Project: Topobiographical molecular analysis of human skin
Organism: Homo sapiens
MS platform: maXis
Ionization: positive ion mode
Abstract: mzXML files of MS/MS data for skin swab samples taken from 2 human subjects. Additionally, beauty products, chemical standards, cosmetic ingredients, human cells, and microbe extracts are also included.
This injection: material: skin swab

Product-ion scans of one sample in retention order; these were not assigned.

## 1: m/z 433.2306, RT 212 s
strong (>30%): 307.169
medium (5-30%): 107.049 121.066 131.048 132.053 133.048 133.068 147.076 167.074 173.096 187.111 189.130 213.125 267.141 308.169 349.181 350.186 361.180

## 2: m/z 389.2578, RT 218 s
strong (>30%): 92.056 105.072 124.045 168.074 185.114 214.080 227.126 228.132 240.148 245.145 259.079 302.170 311.089 326.304 337.106 352.145 369.131 373.185

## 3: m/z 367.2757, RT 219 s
strong (>30%): 365.135
medium (5-30%): 117.092 118.093 169.122 184.124 188.002 196.096 209.080 229.076 233.172 242.016 243.096 251.194 268.165 347.217 353.189 358.093 365.195

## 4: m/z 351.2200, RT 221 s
strong (>30%): 351.216
medium (5-30%): 175.034 183.103 201.077 207.130 227.913 235.174 256.070 286.068 293.170 297.180 303.187 314.168 333.101 349.201

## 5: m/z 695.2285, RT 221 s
strong (>30%): 389.123
medium (5-30%): 177.110 265.162 313.076 321.131 326.074 331.080 332.084 341.067 355.087 356.088 359.085 361.049 374.106 390.123 391.102 442.477 695.224

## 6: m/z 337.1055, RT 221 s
strong (>30%): 337.105
medium (5-30%): 163.113 178.080 183.095 207.061 208.084 217.093 225.110 244.095 261.031 263.011 303.157 320.230 335.187

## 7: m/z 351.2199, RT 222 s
strong (>30%): 351.215
medium (5-30%): 259.092 349.197
weak (<5%): 121.065 129.075 139.116 175.108 181.083 205.081 251.093 258.091 268.071 280.160 306.206 316.194 329.190 343.180

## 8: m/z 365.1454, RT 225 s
strong (>30%): 95.044 95.075 132.087 142.079 184.110 193.054 196.868 201.041 211.100 237.022 241.163 243.100 257.111 291.236 307.202 308.220 341.260 363.243

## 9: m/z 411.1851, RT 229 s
strong (>30%): 217.084
medium (5-30%): 152.064 217.157 218.087 256.086 305.052 312.121 320.159 373.223 379.243
weak (<5%): 170.976 201.027 211.103 221.124 236.098 311.124 359.264 393.155

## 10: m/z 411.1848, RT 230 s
strong (>30%): 217.083
medium (5-30%): 218.089 219.088 235.091 351.129 409.265
weak (<5%): 109.069 149.100 160.988 177.092 207.101 208.001 223.082 225.053 228.174 251.071 305.060 312.149

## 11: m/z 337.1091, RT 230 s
strong (>30%): 337.105
medium (5-30%): 110.101 115.079 147.060 160.989 175.132 178.999 197.013 217.087 221.071 256.124 279.053 297.066 314.087 335.185 335.217
weak (<5%): 267.035 313.047

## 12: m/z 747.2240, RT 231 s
strong (>30%): 103.058 131.084 138.030 139.073 150.109 153.063 242.139 281.043 315.170 317.182 359.867 382.075 384.148 411.071 439.166 459.256 647.695 711.383

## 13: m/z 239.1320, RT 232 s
strong (>30%): 105.035 163.076
medium (5-30%): 106.039 111.082 123.040 164.079 165.081 179.142 187.139 199.064 202.088

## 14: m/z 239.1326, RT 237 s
strong (>30%): 105.034 163.076
medium (5-30%): 164.079
weak (<5%): 106.036

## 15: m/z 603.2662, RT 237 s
strong (>30%): 365.137 366.137
medium (5-30%): 135.051 143.078 175.090 181.037 233.026 261.109 315.114 331.195 347.190 362.221 366.018 367.136 421.169 485.307 578.031 601.319

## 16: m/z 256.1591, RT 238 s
strong (>30%): 163.076
medium (5-30%): 105.033 164.080
weak (<5%): 95.089 106.037 106.052 123.046 137.095 145.056 152.059 160.992 163.015 163.158 177.087 192.130 209.063 238.223 239.123

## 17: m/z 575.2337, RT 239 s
strong (>30%): 337.106
medium (5-30%): 151.078 163.075 163.114 181.048 201.148 215.021 261.110 335.215 338.111 357.104 370.138 415.261 425.214 445.245 479.269 547.328 573.270

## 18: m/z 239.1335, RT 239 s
strong (>30%): 105.035 163.076
medium (5-30%): 106.037 164.079
weak (<5%): 107.046 123.051 137.957 138.987 162.826 165.084 179.106 193.126 194.061 217.131 220.174 223.089

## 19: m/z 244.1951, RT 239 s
strong (>30%): 226.180 227.185
medium (5-30%): 107.089 111.077 163.150 171.103 173.130 180.176 198.186 208.168 209.152
weak (<5%): 110.093 138.132 159.029 181.156 182.160 208.141 242.142

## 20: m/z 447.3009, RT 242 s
strong (>30%): 433.208
medium (5-30%): 155.069 434.211
weak (<5%): 111.043 113.059 127.076 137.060 149.092 173.078 217.107 261.118 288.204 383.716 389.181 390.184 409.082 415.204 431.195

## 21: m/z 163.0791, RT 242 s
strong (>30%): 105.034
medium (5-30%): 106.038 137.990

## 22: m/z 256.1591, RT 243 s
strong (>30%): 163.075
medium (5-30%): 105.034 106.036 117.092 164.079 239.127
weak (<5%): 95.087 112.986 123.048 124.050 165.069 197.008 197.080 199.148 215.019 219.210 240.127 240.171

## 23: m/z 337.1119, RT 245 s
strong (>30%): 133.087 139.083 177.089 185.118 191.144 192.974 201.128 202.982 205.155 257.156 294.056 335.154 335.181 335.222 335.337
medium (5-30%): 257.971

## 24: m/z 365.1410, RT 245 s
strong (>30%): 128.060 143.083 153.056 163.083 169.050 182.077 189.994 194.100 243.092 270.126 294.219 301.145 302.191 307.223 323.076 324.092 329.147 363.180

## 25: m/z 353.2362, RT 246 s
strong (>30%): 161.018 168.069 193.156 197.016 206.027 209.132 213.133 235.092 236.068 245.084 253.142 263.162 289.113 289.221 317.178 327.134 351.048 351.212

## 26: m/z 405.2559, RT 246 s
strong (>30%): 245.139 387.238
medium (5-30%): 101.058 125.097 153.086 171.103 189.111 194.041 215.097 217.146 227.129 228.131 246.144 299.133 369.228 370.228 388.243 403.229

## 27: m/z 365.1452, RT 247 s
strong (>30%): 109.067 164.083 167.073 208.942 217.116 222.098 243.096 277.091 286.930 311.184 314.162 315.192 323.076 363.177

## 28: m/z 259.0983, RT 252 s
strong (>30%): 259.096
medium (5-30%): 91.051 101.061 123.119 137.055 137.120 141.090 163.073 209.123 217.057 257.249

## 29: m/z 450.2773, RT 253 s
strong (>30%): 227.129 245.139 397.217 415.230
medium (5-30%): 101.893 125.095 143.102 155.067 160.988 190.118 228.131 246.144 250.149 283.173 312.040 398.228 416.229 433.206

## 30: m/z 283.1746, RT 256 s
strong (>30%): 107.050
medium (5-30%): 113.022 119.087 121.061 122.067 125.099 133.064 139.043 147.080 148.082 149.131 189.126 190.130 222.057 232.102 252.112 263.233 281.132
